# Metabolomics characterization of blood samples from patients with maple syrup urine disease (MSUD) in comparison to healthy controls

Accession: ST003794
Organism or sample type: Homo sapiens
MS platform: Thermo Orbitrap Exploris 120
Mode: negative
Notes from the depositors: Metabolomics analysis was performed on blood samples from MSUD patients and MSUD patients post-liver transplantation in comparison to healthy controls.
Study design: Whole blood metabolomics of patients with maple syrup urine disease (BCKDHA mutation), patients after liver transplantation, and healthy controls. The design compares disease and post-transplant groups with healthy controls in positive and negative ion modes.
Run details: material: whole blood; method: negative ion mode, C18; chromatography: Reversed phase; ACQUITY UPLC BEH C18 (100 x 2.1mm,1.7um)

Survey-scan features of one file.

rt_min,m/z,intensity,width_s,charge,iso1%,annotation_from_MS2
0.01,190.928,6.6e7,1,1,3,
0.01,336.859,2.5e7,1,-,-,
0.01,308.864,2.3e7,1,-,-,
0.01,146.938,2.2e7,1,-,-,
0.01,326.830,1.5e7,1,-,-,
0.01,298.835,1.1e7,1,-,-,
0.01,316.801,6.6e6,1,1,9,
0.01,123.945,6.2e6,1,-,-,
0.01,132.867,5.5e6,1,-,-,
0.01,102.948,4.8e6,1,-,-,
0.01,103.919,4.6e6,1,-,-,
0.01,328.827,4.6e6,1,-,-,
0.01,188.932,4.6e6,1,-,-,
0.01,197.889,4.2e6,1,-,-,
0.03,160.841,2.6e7,2,1,3,
0.03,164.835,8.3e6,2,1,3,
0.05,116.927,2.9e7,2,-,-,
0.06,207.836,1.2e7,23,-,-,
0.06,205.839,1.2e7,23,-,-,
0.06,209.833,3.9e6,23,-,-,
0.07,91.003,3.9e7,4,-,-,
0.07,197.807,3.9e7,22,-,-,
0.07,195.810,3.0e7,22,1,3,
0.07,199.804,1.9e7,22,-,-,
0.07,201.801,4.1e6,22,1,3,
0.09,116.927,5.8e7,6,1,0,
0.09,117.928,7.1e6,7,-,-,
0.10,91.003,3.9e7,2,-,-,
0.10,115.920,5.4e6,5,-,-,
0.13,91.003,3.9e7,1,-,-,
0.15,148.949,5.6e6,10,-,-,
0.16,158.978,1.1e7,9,-,-,
0.16,91.003,4.1e7,3,-,-,
0.16,96.959,6.8e6,16,-,-,
0.16,89.023,1.7e7,7,-,-,
0.18,158.978,9.7e6,3,-,-,
0.20,148.949,5.1e6,6,-,-,
0.22,91.003,3.8e7,3,-,-,
0.23,89.023,1.6e7,1,-,-,
0.24,158.978,8.4e6,2,-,-,
0.24,89.023,1.6e7,2,-,-,
0.29,89.023,1.7e7,1,-,-,
0.30,96.959,6.4e6,2,-,-,
0.32,89.023,1.6e7,2,-,-,
0.32,148.949,4.4e6,2,-,-,
0.34,89.023,1.6e7,1,-,-,
0.34,91.003,3.8e7,6,-,-,
0.34,96.959,6.2e6,4,-,-,
0.39,91.003,3.9e7,5,-,-,
0.39,138.920,4.0e6,3,1,14,
0.39,148.949,1.4e7,3,1,1,
0.39,262.930,6.5e6,2,1,26,
0.39,162.838,6.3e6,1,-,-,
0.40,158.978,3.6e7,3,1,2,
0.40,272.959,9.7e6,2,1,27,
0.40,159.978,4.4e6,3,1,15,
0.40,115.920,5.0e6,2,-,-,
0.40,130.983,4.5e6,3,1,14,
0.41,226.966,1.3e7,2,1,13,
0.41,362.941,1.0e7,2,1,16,
0.41,294.953,9.5e6,2,1,15,
0.42,316.948,1.4e7,2,1,7,
0.42,384.935,6.0e6,2,-,-,
0.42,112.985,9.4e7,2,1,2,
0.42,248.960,1.9e7,2,1,4,
0.42,180.972,1.2e7,2,1,4,
0.42,332.922,6.6e6,2,-,-,
0.42,264.934,5.5e6,2,-,-,
0.42,213.085,5.2e6,3,1,8,
0.42,145.097,4.2e6,4,1,8,
0.42,400.909,4.0e6,2,-,-,
0.42,78.958,1.4e7,1,-,-,
0.42,254.926,1.1e7,1,-,-,
0.42,322.914,6.4e6,1,-,-,
0.42,270.900,4.7e6,2,-,-,
0.42,338.887,4.4e6,1,-,-,
0.43,164.956,3.1e7,2,1,1,
0.43,102.956,2.2e7,1,-,-,
0.43,128.959,9.5e6,2,-,-,
0.43,232.944,7.5e6,2,-,-,
0.44,96.969,9.8e7,2,-,-,
0.44,244.897,4.7e6,2,-,-,
0.44,180.930,3.9e6,2,-,-,
0.44,92.927,6.2e7,1,-,-,
0.44,104.953,1.4e7,2,-,-,
0.44,118.930,8.1e6,2,-,-,
0.45,108.901,1.8e7,1,-,-,
0.45,172.022,1.2e7,1,-,-,
0.45,161.993,5.8e6,2,-,-,
0.46,92.927,9.1e7,2,-,-,
0.46,154.061,6.4e7,2,1,7,
0.46,94.924,6.1e7,8,-,-,
0.46,104.034,1.8e7,2,1,4,C3H6NO3-
0.46,110.898,1.3e7,5,-,-,
0.46,173.104,7.3e6,3,1,9,C6H13N4O2-
0.46,150.886,4.6e6,7,-,-,
0.46,152.883,4.0e6,8,-,-,
0.46,124.006,4.0e6,3,-,-,
0.46,132.029,4.8e7,3,1,6,
0.46,131.045,4.7e7,3,1,4,
0.46,145.061,4.0e7,2,1,5,
0.46,168.042,2.4e7,3,1,5,
0.46,215.032,2.2e7,3,1,7,
0.46,161.056,9.2e6,2,1,6,
0.46,170.901,8.2e6,10,-,-,
0.46,88.039,4.6e6,9,-,-,
0.46,214.048,4.2e6,3,-,-,C5H13NO6P-
0.47,146.045,1.3e8,2,1,6,
0.47,80.974,2.3e7,9,-,-,
0.47,118.050,1.6e7,3,1,5,
0.47,218.035,1.5e7,3,1,7,
0.47,217.048,1.1e7,2,-,-,
0.47,82.971,1.0e7,10,-,-,
0.47,162.838,9.3e6,3,-,-,
0.47,204.004,6.5e6,3,-,-,
0.47,242.080,6.4e6,3,1,9,C7H17NO6P-
0.47,136.891,6.1e6,2,-,-,
0.47,280.035,5.0e6,3,-,-,
0.47,170.832,4.4e6,3,-,-,
0.48,174.088,4.0e7,2,1,7,
0.48,131.082,3.9e7,2,1,7,
0.48,245.043,2.0e7,3,1,7,C6H14O8P-
0.48,195.050,2.0e7,2,1,7,
0.48,134.894,1.9e7,3,-,-,
0.48,160.841,9.6e6,3,-,-,
0.48,289.033,9.2e6,13,-,-,C7H14O10P-
0.48,210.065,8.6e6,2,-,-,C6H13N3O3 [M+Cl]-
0.48,377.085,6.5e6,2,1,15,
0.48,197.807,5.9e6,2,-,-,
0.48,195.810,4.5e6,2,-,-,
0.48,187.037,4.0e6,2,-,-,
0.49,606.074,1.4e7,2,1,21,
0.49,175.072,5.5e6,2,-,-,
0.50,308.099,1.2e7,3,1,13,C11H18NO9-
0.50,256.059,2.7e7,3,1,9,
0.50,185.022,7.2e6,2,-,-,
0.51,323.028,2.3e7,2,1,10,
0.52,362.051,1.0e7,2,1,8,
0.52,346.055,5.7e6,2,-,-,C10H13N5O7P-
0.53,96.969,1.3e8,6,-,-,
0.53,279.039,8.9e7,5,1,9,
0.53,267.073,3.2e7,3,1,10,
0.53,243.062,2.1e7,5,1,9,
0.53,303.050,5.9e6,5,1,12,
0.54,92.927,5.9e7,5,-,-,
0.54,135.030,4.8e7,7,1,6,
0.54,111.019,7.7e6,6,-,-,
0.54,171.007,5.6e6,7,1,11,
0.54,151.025,4.8e7,6,1,5,
0.54,89.023,3.1e7,3,-,-,
0.55,154.927,3.8e7,10,-,-,
0.56,78.958,4.2e7,8,-,-,
0.56,128.034,2.5e7,5,1,7,C5H6NO3-
0.56,156.924,1.2e7,10,-,-,
0.56,212.886,5.1e6,8,-,-,
0.56,274.887,5.0e6,6,-,-,
0.56,140.011,4.1e6,8,-,-,
0.57,96.968,1.6e8,3,-,-,
0.57,134.942,5.3e6,7,-,-,
0.58,133.013,9.6e7,5,1,4,
0.58,216.928,1.6e7,6,-,-,
0.58,132.945,1.4e7,4,-,-,
0.58,134.894,1.2e7,4,-,-,
0.58,115.003,8.3e6,5,-,-,
0.58,328.058,4.9e6,6,-,-,
0.58,336.887,4.3e6,4,-,-,
0.58,87.008,4.3e6,6,-,-,
0.58,232.902,4.0e6,6,-,-,
0.58,174.040,3.2e7,5,1,7,
0.58,306.076,2.6e7,3,1,11,
0.58,194.946,1.6e7,5,-,-,
0.58,176.935,6.4e6,5,-,-,
0.60,80.974,1.5e7,4,-,-,
0.60,125.000,1.3e7,4,1,4,
0.60,187.001,9.4e6,5,1,4,
0.61,89.023,5.6e8,7,-,-,
0.61,96.959,1.2e7,4,-,-,
0.61,132.029,1.2e7,4,-,-,
0.62,606.073,1.7e7,10,1,20,
0.62,195.810,8.4e6,6,-,-,
0.62,565.047,5.2e6,9,1,20,Uridine diphosphate glucose; C15H24N2O17P2 [M-H]-
0.62,197.807,1.0e7,6,-,-,
0.62,160.841,7.4e6,9,-,-,
0.62,162.838,7.1e6,3,-,-,
0.63,199.804,5.1e6,6,-,-,
0.66,146.982,1.4e7,8,-,-,
0.66,89.020,4.1e6,6,-,-,
0.68,208.983,4.8e6,16,-,-,
0.69,80.974,4.4e6,2,-,-,
0.71,134.894,6.1e6,6,-,-,
0.71,116.928,5.7e6,137,-,-,
0.72,579.026,7.7e6,14,1,20,Uridine 5'-diphosphoglucuronic acid; C15H22N2O18P2 [M-H]-
0.74,146.982,1.3e7,5,-,-,
0.74,346.055,7.9e6,3,1,10,C10H13N5O7P-
0.74,111.019,7.1e6,4,1,6,
0.74,125.000,6.4e6,8,1,5,
0.75,89.023,7.0e8,7,1,4,
0.75,362.050,1.9e7,3,1,10,
0.76,174.040,2.3e7,4,1,7,
0.76,187.041,1.3e7,13,1,8,
